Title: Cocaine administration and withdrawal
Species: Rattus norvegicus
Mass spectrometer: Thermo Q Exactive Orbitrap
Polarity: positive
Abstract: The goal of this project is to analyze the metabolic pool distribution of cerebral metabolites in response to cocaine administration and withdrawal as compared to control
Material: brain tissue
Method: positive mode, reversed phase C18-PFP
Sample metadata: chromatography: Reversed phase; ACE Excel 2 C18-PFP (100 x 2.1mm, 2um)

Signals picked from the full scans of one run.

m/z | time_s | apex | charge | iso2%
774.2 | 240 | 1.2e5 | - | -
768.4 | 240 | 2.7e5 | 1 | -
773.9 | 240 | 1.9e5 | - | -
768.9 | 241 | 1.3e5 | - | -
577.4 | 241 | 1.9e5 | - | -
957.2 | 241 | 1.2e5 | - | -
95.9 | 242 | 3.4e5 | - | -
212.1 | 245 | 4.5e5 | - | -
139.2 | 245 | 3.2e5 | 1 | -
195.2 | 245 | 2.0e5 | - | -
621.9 | 245 | 1.7e5 | - | -
213.0 | 245 | 1.5e5 | 1 | -
846.3 | 246 | 2.3e5 | 1 | 28
908.7 | 247 | 2.8e5 | 1 | 16
643.6 | 247 | 1.4e5 | 1 | -
879.4 | 247 | 1.5e5 | - | -
95.8 | 248 | 4.1e5 | - | -
96.8 | 249 | 2.3e6 | 1 | -
449.8 | 249 | 1.3e5 | 1 | -
665.5 | 249 | 1.2e5 | 1 | -
811.0 | 249 | 1.5e5 | - | -
812.0 | 250 | 1.4e5 | 1 | -
805.9 | 250 | 1.9e5 | - | -
811.6 | 251 | 2.5e5 | 1 | -
806.3 | 251 | 2.1e5 | 1 | 10
939.6 | 251 | 1.3e5 | 1 | -
933.2 | 251 | 3.2e5 | 1 | 16
869.9 | 251 | 2.4e5 | - | -
870.5 | 251 | 2.0e5 | 1 | -
932.3 | 251 | 1.9e5 | - | -
872.1 | 251 | 1.2e5 | 1 | 12
479.2 | 252 | 1.5e5 | - | -
932.7 | 252 | 5.9e5 | - | -
865.0 | 252 | 1.4e5 | 1 | -
493.9 | 253 | 2.1e5 | - | -
999.4 | 253 | 1.4e5 | - | -
914.3 | 254 | 1.4e5 | - | -
917.0 | 254 | 1.5e5 | - | -
508.5 | 255 | 2.0e5 | - | -
95.4 | 255 | 1.4e5 | - | -
977.8 | 256 | 4.3e5 | 1 | -
967.1 | 256 | 1.8e5 | - | -
966.6 | 256 | 4.6e5 | - | -
977.4 | 256 | 3.2e5 | - | -
971.9 | 256 | 2.8e5 | - | -
523.3 | 256 | 2.0e5 | - | -
198.1 | 256 | 2.0e5 | - | -
972.4 | 257 | 4.3e5 | 1 | 15
537.9 | 258 | 2.0e5 | 1 | 14
552.6 | 259 | 1.9e5 | - | -
567.2 | 260 | 1.7e5 | - | -
582.0 | 261 | 2.4e5 | - | -
987.7 | 261 | 1.2e5 | - | -
920.2 | 262 | 2.4e5 | - | -
977.3 | 262 | 1.7e5 | - | -
914.7 | 262 | 3.1e5 | - | -
909.1 | 262 | 2.6e5 | 1 | 8
976.8 | 262 | 1.7e5 | - | -
596.5 | 262 | 1.4e5 | 1 | -
186.1 | 263 | 2.1e5 | - | -
611.3 | 263 | 1.3e5 | - | -
982.4 | 265 | 1.6e5 | - | -
971.1 | 265 | 1.5e5 | - | -
977.2 | 265 | 1.3e5 | 1 | 24
204.9 | 266 | 1.3e5 | - | -
256.6 | 268 | 2.7e5 | - | -
865.6 | 268 | 1.9e5 | 1 | 15
871.0 | 268 | 1.2e5 | - | -
242.0 | 268 | 1.6e6 | 1 | 6
798.1 | 268 | 1.9e5 | 1 | -
465.3 | 268 | 1.4e5 | 1 | 27
871.4 | 268 | 1.2e5 | - | -
225.2 | 268 | 7.1e5 | - | -
803.3 | 268 | 1.3e5 | - | -
226.1 | 269 | 8.9e5 | - | -
227.1 | 269 | 3.2e5 | 1 | -
209.2 | 269 | 3.1e5 | - | -
199.1 | 269 | 3.0e5 | 1 | -
192.2 | 272 | 1.3e5 | - | -
408.3 | 274 | 1.4e5 | 1 | 10
256.0 | 281 | 5.0e5 | 1 | 9
239.2 | 282 | 1.8e5 | 1 | -
158.2 | 283 | 5.0e5 | 1 | -
95.4 | 283 | 1.7e5 | - | -
396.1 | 284 | 2.5e5 | 1 | -
279.1 | 286 | 2.0e5 | 1 | -
95.8 | 288 | 2.9e5 | - | -
993.0 | 289 | 1.4e5 | - | -
912.6 | 289 | 1.3e5 | 1 | -
996.3 | 290 | 1.3e5 | 1 | -
225.3 | 291 | 4.7e5 | 1 | -
374.9 | 294 | 1.7e5 | - | -
405.4 | 294 | 1.5e5 | - | -
95.8 | 295 | 2.0e5 | - | -
209.2 | 297 | 5.1e5 | 1 | -
468.2 | 298 | 3.4e5 | 1 | -
217.1 | 303 | 1.3e5 | - | -
306.2 | 303 | 5.7e6 | 1 | 3
289.1 | 303 | 1.0e6 | 1 | 4
311.3 | 303 | 5.4e5 | 1 | -
